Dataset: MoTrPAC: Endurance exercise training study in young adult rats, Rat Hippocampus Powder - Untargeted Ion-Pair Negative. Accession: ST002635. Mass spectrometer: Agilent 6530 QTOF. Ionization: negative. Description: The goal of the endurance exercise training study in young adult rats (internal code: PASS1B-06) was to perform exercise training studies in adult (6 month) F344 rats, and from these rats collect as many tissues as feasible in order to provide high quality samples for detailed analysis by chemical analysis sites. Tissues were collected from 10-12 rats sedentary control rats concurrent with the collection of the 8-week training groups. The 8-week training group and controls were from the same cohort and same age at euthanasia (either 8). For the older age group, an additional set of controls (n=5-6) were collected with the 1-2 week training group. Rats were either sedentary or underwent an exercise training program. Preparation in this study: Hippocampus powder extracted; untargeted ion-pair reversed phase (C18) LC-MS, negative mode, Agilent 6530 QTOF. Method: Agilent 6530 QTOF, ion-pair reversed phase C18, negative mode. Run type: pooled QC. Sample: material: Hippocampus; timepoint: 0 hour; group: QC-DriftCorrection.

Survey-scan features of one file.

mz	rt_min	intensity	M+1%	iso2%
908.073	13.84	1.2e3	-	-
625.019	13.84	1.0e3	-	-
916.074	13.84	9.5e2	-	-
926.074	13.84	9.3e2	-	-
914.091	13.84	9.1e2	-	-
894.065	13.84	9.0e2	-	-
496.307	13.85	2.3e3	-	-
760.049	13.85	1.6e3	-	-
856.060	13.85	1.4e3	-	-
889.068	13.85	1.3e3	-	-
859.047	13.85	1.2e3	-	-
752.045	13.85	1.2e3	-	-
786.047	13.85	1.2e3	-	-
758.047	13.85	1.2e3	-	-
703.024	13.85	1.2e3	-	-
850.069	13.85	1.1e3	-	-
1151.040	13.85	1.1e3	-	-
696.049	13.85	1.1e3	-	-
683.023	13.85	1.0e3	-	-
900.083	13.85	9.3e2	-	-
893.067	13.85	9.2e2	-	-
595.998	13.85	8.7e2	-	-
571.854	13.87	3.3e3	-	-
656.831	13.87	3.0e3	-	-
763.030	13.87	1.6e3	-	-
807.043	13.87	1.3e3	-	-
764.035	13.87	1.3e3	-	-
1085.052	13.87	1.2e3	-	-
892.088	13.87	1.1e3	-	-
899.055	13.87	1.1e3	-	-
750.033	13.87	1.1e3	-	-
714.028	13.87	1.1e3	-	-
694.030	13.87	9.5e2	-	-
902.055	13.87	8.7e2	-	-
820.051	13.89	1.7e3	-	-
679.021	13.89	1.5e3	-	-
753.038	13.89	1.4e3	-	-
853.053	13.89	1.3e3	-	-
817.063	13.89	1.3e3	-	-
814.058	13.89	1.3e3	-	-
866.068	13.89	1.2e3	-	-
890.056	13.89	1.1e3	-	-
864.063	13.89	1.1e3	-	-
287.122	13.89	9.8e2	-	-
657.017	13.89	9.5e2	-	-
932.067	13.89	9.2e2	-	-
885.081	13.89	8.9e2	-	-
367.212	13.90	3.3e3	-	-
761.032	13.90	1.6e3	-	-
845.044	13.90	1.3e3	-	-
675.022	13.90	1.3e3	-	-
778.044	13.90	1.2e3	-	-
982.034	13.90	1.2e3	-	-
1167.043	13.90	1.0e3	-	-
1069.053	13.90	1.0e3	-	-
757.034	13.92	2.0e3	62	-
776.029	13.92	1.3e3	-	-
691.021	13.92	1.2e3	-	-
829.039	13.92	1.2e3	-	-
695.025	13.92	1.1e3	-	-
911.031	13.92	1.1e3	-	-
1133.062	13.92	9.8e2	-	-
724.039	13.92	9.7e2	-	-
1025.057	13.92	8.9e2	-	-
473.220	13.94	2.8e3	47	-
822.052	13.94	1.5e3	-	-
705.017	13.94	1.3e3	-	-
841.053	13.94	1.2e3	-	-
858.055	13.94	1.1e3	-	-
1135.065	13.94	1.0e3	-	-
1058.051	13.94	1.0e3	-	-
1041.042	13.94	1.0e3	-	-
900.068	13.94	9.1e2	-	-
1143.059	13.95	1.3e3	-	-
802.056	13.95	1.2e3	-	-
745.043	13.95	1.1e3	-	-
1191.046	13.95	1.1e3	-	-
777.033	13.95	1.1e3	-	-
1125.045	13.95	1.1e3	-	-
1115.056	13.95	1.0e3	-	-
813.044	13.95	1.0e3	-	-
1063.060	13.95	9.4e2	-	-
411.250	13.97	2.7e3	-	-
830.143	13.97	1.2e3	-	-
774.053	13.97	1.1e3	-	-
865.042	13.97	1.0e3	-	-
875.046	13.97	9.8e2	-	-
1123.014	13.99	1.5e3	-	-
955.048	13.99	1.2e3	-	-
878.055	13.99	1.0e3	-	-
772.052	13.99	9.3e2	-	-
979.032	13.99	9.0e2	-	-
999.035	13.99	8.9e2	-	-
401.337	14.00	1.7e3	-	-
1121.040	14.00	1.4e3	-	-
886.063	14.00	9.8e2	-	-
866.058	14.00	9.5e2	-	-
929.058	14.00	8.9e2	-	-
1113.056	14.02	1.4e3	-	-
783.030	14.02	1.3e3	-	-
1057.047	14.02	1.3e3	-	-
880.069	14.02	1.0e3	-	-
939.030	14.02	9.9e2	-	-
486.265	14.02	9.7e2	-	-
767.045	14.02	9.1e2	78	-
961.055	14.02	8.9e2	-	-
741.808	14.04	3.2e3	-	-
1157.046	14.04	1.3e3	-	-
800.071	14.04	1.0e3	-	-
948.057	14.04	1.0e3	-	-
836.061	14.04	1.0e3	-	-
798.054	14.04	9.2e2	-	-
894.059	14.04	9.1e2	-	-
965.041	14.04	9.0e2	-	-
911.764	14.05	3.8e3	-	-
391.290	14.05	2.0e3	-	-
231.944	14.05	1.8e3	-	-
1195.060	14.05	1.3e3	-	-
1025.048	14.05	1.3e3	-	-
1103.063	14.05	1.1e3	-	-
1015.038	14.05	1.1e3	-	-
546.265	14.05	9.7e2	-	-
1003.043	14.05	8.9e2	-	-
1161.056	14.07	1.7e3	-	-
1149.054	14.07	1.7e3	-	-
1070.047	14.07	1.0e3	-	-
1038.027	14.09	1.8e3	-	-
1189.063	14.09	1.7e3	-	-
1141.051	14.09	1.7e3	-	-
1121.052	14.09	1.6e3	-	-
1173.056	14.09	1.5e3	-	-
1076.058	14.09	1.2e3	104	-
993.039	14.09	1.1e3	-	-
1144.065	14.09	1.1e3	-	-
1166.695	14.10	3.2e3	-	-
1119.046	14.10	1.7e3	-	-
1035.041	14.10	1.3e3	-	-
1023.047	14.10	1.2e3	-	-
1116.076	14.10	1.1e3	-	-
971.041	14.10	1.0e3	-	-
1146.058	14.10	1.0e3	-	-
947.054	14.10	1.0e3	-	-
1029.048	14.10	1.0e3	-	-
941.050	14.10	1.0e3	-	-
925.028	14.10	9.7e2	-	-
960.064	14.10	9.2e2	-	-
1123.040	14.12	1.7e3	-	-
1133.046	14.12	1.6e3	80	-
1089.053	14.12	1.5e3	-	-
1055.045	14.12	1.5e3	-	-
1099.048	14.12	1.5e3	-	-
1101.055	14.12	1.4e3	-	-
1094.067	14.12	1.4e3	-	-
982.028	14.12	1.2e3	-	-
1021.039	14.12	1.2e3	-	-
975.046	14.12	1.2e3	76	-
1082.048	14.12	1.2e3	-	-
1009.039	14.12	1.0e3	-	-
1068.058	14.12	9.6e2	-	-
941.036	14.12	9.4e2	-	-
921.033	14.12	9.3e2	-	-
1155.056	14.14	2.0e3	-	-
1127.052	14.14	1.8e3	-	-
1051.041	14.14	1.6e3	-	-
1040.042	14.14	1.5e3	-	-
1073.041	14.14	1.3e3	-	-
1084.064	14.14	1.3e3	-	-
1013.048	14.14	1.3e3	-	-
1053.055	14.14	1.2e3	-	-
1087.042	14.14	1.2e3	-	-
1194.064	14.14	1.2e3	-	-
1046.056	14.14	1.1e3	-	-
951.036	14.14	1.0e3	-	-
907.026	14.14	9.3e2	-	-
1169.059	14.15	2.2e3	-	-
1183.053	14.15	1.9e3	-	-
1167.061	14.15	1.8e3	-	-
1179.058	14.15	1.7e3	-	-
1151.054	14.15	1.7e3	-	-
1125.043	14.15	1.6e3	-	-
1117.055	14.15	1.6e3	-	-
985.015	14.15	1.4e3	-	-
1043.041	14.15	1.2e3	-	-
1019.040	14.15	1.1e3	-	-
1008.058	14.15	1.1e3	-	-
1190.056	14.15	1.1e3	-	-
987.036	14.15	1.0e3	-	-
494.297	14.15	1.0e3	-	-
415.354	14.15	1.0e3	-	-
1027.046	14.15	1.0e3	-	-
485.279	14.15	9.2e2	-	-
974.052	14.17	1.1e3	-	-
996.741	14.19	4.2e3	-	-
1139.054	14.19	1.9e3	-	-
1105.050	14.19	1.7e3	89	-
1175.055	14.19	1.7e3	-	-
1181.056	14.19	1.7e3	-	-
1177.059	14.19	1.7e3	-	-
1160.066	14.19	1.6e3	-	-
1131.056	14.19	1.6e3	-	-
1129.056	14.19	1.6e3	-	-
1185.056	14.19	1.6e3	-	-
1075.035	14.19	1.6e3	-	-
1061.045	14.19	1.5e3	-	-
1097.051	14.19	1.5e3	-	-
1092.044	14.19	1.5e3	-	-
1025.039	14.19	1.5e3	-	-
1032.066	14.19	1.3e3	-	-
1101.041	14.19	1.3e3	-	-
991.043	14.19	1.3e3	-	-
1060.050	14.19	1.3e3	-	-
1106.076	14.19	1.3e3	-	-
1172.067	14.19	1.2e3	-	-
1078.050	14.19	1.2e3	-	-
1045.043	14.19	1.2e3	-	-
1049.043	14.19	1.1e3	-	-
955.033	14.19	1.1e3	-	-
919.016	14.19	1.0e3	-	-
943.035	14.19	9.4e2	-	-
961.029	14.19	9.2e2	-	-
1111.051	14.20	2.1e3	65	75
1103.052	14.20	1.9e3	-	-
1135.048	14.20	1.8e3	-	-
1147.055	14.20	1.7e3	-	-
1164.066	14.20	1.7e3	104	-
1097.035	14.20	1.7e3	-	-
1050.058	14.20	1.7e3	-	-
1191.056	14.20	1.7e3	-	-
1004.037	14.20	1.6e3	88	-
1072.061	14.20	1.6e3	-	-
1109.050	14.20	1.5e3	-	-
982.047	14.20	1.4e3	-	-
1054.065	14.20	1.3e3	-	-
1086.057	14.20	1.3e3	-	-
1080.060	14.20	1.3e3	-	-
1009.026	14.20	1.2e3	-	-
954.048	14.20	1.2e3	-	-
1100.063	14.20	1.2e3	-	-
1146.074	14.20	1.2e3	-	-
998.052	14.20	1.2e3	-	-
949.031	14.20	1.2e3	78	-
1033.044	14.20	1.1e3	-	-
966.034	14.20	1.0e3	-	-
990.046	14.20	1.0e3	-	-
952.046	14.20	1.0e3	-	-
586.324	14.20	9.2e2	-	-
717.414	14.22	1.8e3	-	-
1184.078	14.22	1.6e3	-	-
1066.058	14.22	1.5e3	-	-
1067.044	14.22	1.5e3	-	-
1069.050	14.22	1.5e3	-	-
1047.040	14.22	1.4e3	-	-
1056.060	14.22	1.4e3	-	-
1083.044	14.22	1.3e3	-	-
542.318	14.22	1.3e3	-	-
1057.033	14.22	1.2e3	-	-
978.042	14.22	1.1e3	-	-
929.030	14.22	1.1e3	-	-
911.010	14.22	9.7e2	-	-
1123.001	14.24	1.8e3	-	-
960.037	14.24	1.3e3	-	-
826.787	14.25	3.9e3	-	-
1189.025	14.25	2.0e3	-	-
472.259	14.25	2.0e3	-	-
1093.046	14.25	1.7e3	-	-
1095.044	14.25	1.7e3	-	-
1145.059	14.25	1.7e3	-	-
1079.033	14.25	1.7e3	-	-
1195.060	14.25	1.6e3	-	-
1166.061	14.25	1.5e3	-	-
1092.065	14.25	1.5e3	-	-
1156.066	14.25	1.5e3	-	-
1027.034	14.25	1.5e3	-	-
1152.060	14.25	1.4e3	-	-
1041.050	14.25	1.4e3	-	-
407.266	14.25	1.4e3	-	-
1062.055	14.25	1.4e3	-	-
1158.062	14.25	1.3e3	-	-
989.041	14.25	1.3e3	-	-
1030.055	14.25	1.2e3	-	-
1011.039	14.25	1.2e3	-	-
1052.057	14.25	1.2e3	-	-
995.026	14.25	1.2e3	-	-
979.019	14.25	1.1e3	-	-
474.979	14.25	1.1e3	-	-
975.027	14.25	1.0e3	-	-
948.047	14.25	8.9e2	-	-
983.974	14.27	3.6e3	-	-
826.761	14.27	3.4e3	-	-
1081.683	14.27	3.3e3	-	-
996.712	14.27	3.1e3	-	-
1038.002	14.27	2.3e3	-	-
571.837	14.27	2.2e3	-	-
1161.007	14.27	1.9e3	-	-
1118.033	14.27	1.8e3	-	-
1159.022	14.27	1.8e3	-	-
391.279	14.27	1.7e3	-	-
953.014	14.27	1.6e3	-	-
1171.002	14.27	1.6e3	-	-
1085.011	14.27	1.5e3	-	-
1121.012	14.27	1.5e3	-	-
1084.035	14.27	1.5e3	-	-
1198.054	14.27	1.5e3	-	-
1111.027	14.27	1.5e3	-	-
542.299	14.27	1.4e3	-	-
1095.022	14.27	1.4e3	-	-
962.020	14.27	1.3e3	-	-
1033.015	14.27	1.3e3	-	-
1016.020	14.27	1.3e3	-	-
1077.006	14.27	1.2e3	-	-
993.009	14.27	1.0e3	-	-
1113.059	14.29	1.6e3	-	-
985.004	14.29	1.4e3	97	72
401.886	14.30	2.2e3	-	-
1142.028	14.30	1.9e3	-	-
1140.023	14.30	1.9e3	-	-
1143.007	14.30	1.8e3	-	-
1175.015	14.30	1.7e3	95	87
1173.014	14.30	1.7e3	-	-
1128.023	14.30	1.7e3	-	-
1093.013	14.30	1.6e3	-	-
1064.018	14.30	1.6e3	96	-
1053.003	14.30	1.5e3	-	-
1034.015	14.30	1.5e3	-	-
1106.022	14.30	1.5e3	-	-
966.006	14.30	1.5e3	-	-
1052.020	14.30	1.5e3	-	-
1131.013	14.30	1.5e3	-	-
1166.024	14.30	1.4e3	-	-
1067.003	14.30	1.4e3	-	-
1074.024	14.30	1.3e3	-	-
640.381	14.30	1.3e3	-	-
1021.002	14.30	1.2e3	-	-
598.326	14.30	1.2e3	-	-
970.010	14.30	1.2e3	82	-
471.989	14.30	1.2e3	-	-
868.037	14.30	1.2e3	-	-
955.001	14.30	9.9e2	-	-
963.004	14.30	9.9e2	-	-
1187.011	14.32	1.8e3	-	-
434.274	14.32	1.8e3	-	-
1152.027	14.32	1.8e3	-	-
1054.017	14.32	1.7e3	-	-
1198.030	14.32	1.7e3	-	-
1149.009	14.32	1.7e3	-	-
1181.013	14.32	1.7e3	107	-
1163.024	14.32	1.6e3	114	-
1154.017	14.32	1.6e3	-	-
1078.020	14.32	1.6e3	-	-
1193.009	14.32	1.6e3	-	-
1050.026	14.32	1.6e3	-	-
1086.013	14.32	1.5e3	-	-
1083.000	14.32	1.5e3	-	-
1119.014	14.32	1.4e3	-	-
1147.008	14.32	1.4e3	-	-
1172.029	14.32	1.4e3	-	-
996.010	14.32	1.3e3	-	-
1000.019	14.32	1.3e3	-	-
546.251	14.32	1.2e3	-	-
997.000	14.32	1.1e3	-	-
948.006	14.32	1.1e3	-	-
1024.997	14.32	1.0e3	-	-
968.012	14.32	1.0e3	-	-
965.006	14.32	1.0e3	-	-
992.018	14.32	1.0e3	-	-
467.273	14.34	3.2e3	-	-
944.946	14.34	3.2e3	-	-
130.941	14.34	2.7e3	-	-
1130.025	14.34	2.0e3	-	-
1133.006	14.34	1.8e3	-	-
1071.014	14.34	1.6e3	-	-
1112.021	14.34	1.6e3	-	-
1190.032	14.34	1.6e3	-	-
1098.032	14.34	1.5e3	-	-
1022.018	14.34	1.5e3	-	-
1080.020	14.34	1.5e3	100	-
1049.007	14.34	1.4e3	-	-
1019.031	14.34	1.3e3	-	-
1069.006	14.34	1.3e3	-	-
1055.000	14.34	1.3e3	-	-
1004.012	14.34	1.3e3	-	-
1006.019	14.34	1.2e3	-	-
1011.012	14.34	1.2e3	-	-
1008.021	14.34	1.2e3	-	-
976.017	14.34	1.1e3	-	-
942.005	14.34	1.1e3	-	-
112.982	14.34	1.1e3	-	-
946.989	14.34	1.0e3	-	-
859.968	14.35	3.9e3	-	-
1063.121	14.35	3.4e3	-	-
429.143	14.35	3.1e3	-	-
432.117	14.35	2.7e3	-	-
673.401	14.35	2.7e3	-	-
328.134	14.35	2.7e3	-	-
598.295	14.35	1.9e3	-	-
1188.037	14.35	1.7e3	-	-
1108.025	14.35	1.6e3	-	-
994.007	14.35	1.4e3	-	-
481.289	14.35	1.2e3	-	-
1027.009	14.35	1.2e3	-	-
